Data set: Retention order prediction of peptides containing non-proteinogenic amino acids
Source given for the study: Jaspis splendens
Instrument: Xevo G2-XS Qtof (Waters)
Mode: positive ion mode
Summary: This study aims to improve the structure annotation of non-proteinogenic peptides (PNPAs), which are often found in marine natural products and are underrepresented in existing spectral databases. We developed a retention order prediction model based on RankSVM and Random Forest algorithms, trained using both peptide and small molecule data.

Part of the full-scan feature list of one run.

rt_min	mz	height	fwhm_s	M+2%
1.74	155.990	2.6e2	1	-
1.75	135.946	3.2e2	1	-
1.75	128.952	5.1e2	2	-
1.75	117.931	4.5e2	2	-
1.75	221.082	3.8e2	1	-
1.76	116.107	3.2e2	1	-
1.76	159.967	3.2e2	1	-
1.79	96.957	4.6e2	1	-
1.79	97.968	3.8e2	3	-
1.80	143.959	4.1e2	1	-
1.80	130.965	6.1e2	1	-
1.80	113.964	3.6e2	3	-
1.81	130.971	3.3e2	1	-
1.82	128.949	4.5e2	3	-
1.82	97.968	4.5e2	1	-
1.83	221.082	3.2e2	1	-
1.85	135.942	2.7e2	1	-
1.86	145.936	6.3e2	2	-
1.88	97.968	3.0e2	1	-
1.89	113.968	4.4e2	1	-
1.90	185.045	3.1e2	1	-
1.90	400.003	2.7e2	1	-
1.90	128.947	3.4e2	1	-
1.93	221.082	3.7e2	2	-
1.93	130.964	3.7e2	2	-
1.93	113.963	2.9e2	1	-
1.94	426.049	3.0e2	2	-
1.95	221.087	4.4e2	2	-
1.95	113.963	3.5e2	0	-
1.96	186.039	3.9e2	2	-
1.96	117.933	3.1e2	1	-
1.96	479.967	4.1e2	2	-
1.97	185.046	5.8e2	1	-
1.97	141.956	5.5e2	2	-
1.97	130.968	3.3e2	1	-
1.98	113.959	2.7e2	1	-
1.99	96.964	5.6e2	1	-
1.99	143.959	2.8e2	0	-
2.00	399.014	4.8e2	1	-
2.00	145.925	5.4e2	1	-
